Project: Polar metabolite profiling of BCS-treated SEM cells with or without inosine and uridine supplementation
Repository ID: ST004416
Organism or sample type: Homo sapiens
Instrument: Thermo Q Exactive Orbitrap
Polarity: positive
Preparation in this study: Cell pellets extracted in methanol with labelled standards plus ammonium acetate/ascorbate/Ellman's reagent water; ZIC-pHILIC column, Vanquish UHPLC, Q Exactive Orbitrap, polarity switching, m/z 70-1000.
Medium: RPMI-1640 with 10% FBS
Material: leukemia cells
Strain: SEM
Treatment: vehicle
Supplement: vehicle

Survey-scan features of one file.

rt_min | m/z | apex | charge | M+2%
14.04 | 147.168 | 7.0e4 | - | -
14.06 | 175.179 | 3.6e5 | - | -
14.06 | 207.109 | 2.0e5 | - | -
14.06 | 138.105 | 1.8e5 | - | -
14.06 | 710.506 | 1.6e5 | - | -
14.06 | 187.131 | 1.1e5 | - | -
14.06 | 175.091 | 8.3e4 | - | -
14.08 | 130.159 | 1.0e6 | - | -
14.08 | 75.075 | 1.6e5 | - | -
14.08 | 175.101 | 1.1e5 | - | -
14.08 | 159.096 | 9.4e4 | - | -
14.08 | 714.726 | 8.3e4 | - | -
14.08 | 131.129 | 7.8e4 | - | -
14.08 | 229.091 | 6.5e4 | - | -
14.08 | 118.090 | 6.3e4 | - | -
14.08 | 570.458 | 5.9e4 | - | -
14.10 | 175.129 | 3.5e5 | - | -
14.10 | 175.055 | 2.0e5 | - | -
14.10 | 706.082 | 9.8e4 | - | -
14.10 | 185.193 | 9.2e4 | - | -
14.10 | 185.139 | 9.1e4 | - | -
14.10 | 705.794 | 6.7e4 | - | -
14.10 | 122.084 | 6.5e4 | - | -
14.12 | 709.933 | 4.6e5 | - | -
14.12 | 175.057 | 4.5e5 | - | -
14.12 | 175.104 | 1.6e5 | - | -
14.12 | 157.170 | 1.6e5 | - | -
14.12 | 828.422 | 1.5e5 | - | -
14.12 | 175.135 | 1.4e5 | - | -
14.12 | 714.642 | 7.3e4 | - | -
14.14 | 709.647 | 2.2e5 | - | -
14.14 | 157.108 | 1.6e5 | - | -
14.14 | 712.362 | 9.7e4 | - | -
14.14 | 310.110 | 5.6e4 | - | -
14.16 | 709.790 | 3.8e5 | - | -
14.16 | 185.120 | 1.4e5 | - | -
14.18 | 216.196 | 6.4e4 | - | -
14.18 | 238.180 | 5.2e4 | - | -
14.20 | 116.071 | 3.9e5 | - | -
14.20 | 252.163 | 5.9e4 | - | -
14.21 | 621.819 | 1.6e5 | - | -
14.23 | 175.182 | 2.7e5 | - | -
14.23 | 185.194 | 5.8e4 | - | -
14.29 | 175.113 | 4.0e5 | - | -
14.29 | 621.442 | 2.7e5 | - | -
14.29 | 993.905 | 9.7e4 | - | -
14.29 | 75.075 | 7.1e4 | - | -
14.29 | 712.506 | 5.5e4 | - | -
14.31 | 828.256 | 2.2e5 | - | -
14.31 | 711.934 | 8.3e4 | - | -
14.35 | 710.220 | 4.2e5 | - | -
14.37 | 526.104 | 1.1e5 | - | -
14.37 | 712.150 | 6.0e4 | - | -
14.37 | 570.457 | 5.4e4 | - | -
14.39 | 189.135 | 4.5e5 | 1 | -
14.39 | 828.756 | 6.1e4 | - | -
14.43 | 712.362 | 6.7e4 | - | -
14.55 | 621.944 | 5.9e4 | - | -
14.57 | 119.085 | 2.2e5 | - | -
14.63 | 621.067 | 1.2e5 | - | -
14.63 | 993.706 | 9.8e4 | - | -
14.63 | 158.081 | 6.3e4 | - | -
14.65 | 712.005 | 5.6e4 | - | -
14.84 | 712.505 | 5.5e4 | - | -
14.88 | 262.050 | 1.3e5 | - | -
14.88 | 828.757 | 6.1e4 | - | -
14.90 | 827.921 | 1.5e5 | - | -
14.92 | 710.506 | 1.3e5 | - | -
14.98 | 621.066 | 9.8e4 | - | -
14.98 | 712.219 | 8.2e4 | - | -
14.98 | 250.988 | 5.9e4 | - | -
14.98 | 256.263 | 5.1e4 | - | -
15.00 | 712.076 | 7.4e4 | - | -
15.02 | 157.074 | 6.5e4 | - | -
15.08 | 147.076 | 1.4e5 | - | -
15.10 | 456.938 | 8.0e4 | - | -
15.10 | 133.097 | 6.8e4 | - | -
15.14 | 430.000 | 3.3e5 | 1 | -
15.14 | 434.956 | 1.3e5 | - | -
15.14 | 450.930 | 1.1e5 | - | -
15.14 | 827.754 | 8.2e4 | - | -
15.14 | 711.935 | 6.6e4 | - | -
15.20 | 188.092 | 6.2e4 | - | -
15.26 | 618.323 | 5.2e4 | - | -
15.30 | 203.062 | 5.4e4 | - | -
15.38 | 396.915 | 5.8e4 | - | -
15.52 | 706.367 | 6.2e4 | - | -
15.54 | 134.056 | 6.9e4 | - | -
15.58 | 116.045 | 7.0e4 | - | -
15.58 | 830.590 | 5.7e4 | - | -
15.66 | 798.997 | 9.6e4 | 1 | 30
15.68 | 712.362 | 6.4e4 | - | -
15.76 | 705.938 | 6.1e4 | - | -
15.84 | 706.368 | 5.1e4 | - | -
15.96 | 230.027 | 5.7e4 | - | -
15.96 | 214.099 | 5.5e4 | - | -
16.07 | 104.071 | 4.3e5 | - | -
16.07 | 712.505 | 5.1e4 | - | -
16.11 | 712.076 | 7.1e4 | - | -
16.11 | 706.080 | 5.7e4 | - | -
16.19 | 261.121 | 7.2e4 | - | -
16.19 | 618.323 | 5.4e4 | - | -
16.23 | 176.103 | 9.1e4 | - | -
16.25 | 706.224 | 5.3e4 | - | -
16.35 | 224.979 | 5.5e4 | - | -
16.47 | 119.086 | 2.3e5 | - | -
16.47 | 351.937 | 8.5e4 | - | -
16.49 | 706.082 | 5.9e4 | - | -
16.53 | 164.103 | 1.6e5 | - | -
16.53 | 365.105 | 7.0e4 | - | -
16.59 | 375.937 | 6.5e4 | - | -
16.67 | 163.071 | 7.7e5 | 1 | -
16.69 | 119.086 | 2.2e5 | - | -
16.76 | 180.894 | 6.0e4 | - | -
16.78 | 297.960 | 6.0e4 | - | -
16.84 | 142.939 | 2.2e5 | - | -
16.84 | 166.090 | 5.2e4 | - | -
16.86 | 232.043 | 1.2e5 | - | -
16.90 | 262.888 | 6.3e4 | - | -
17.02 | 374.903 | 1.0e5 | - | -
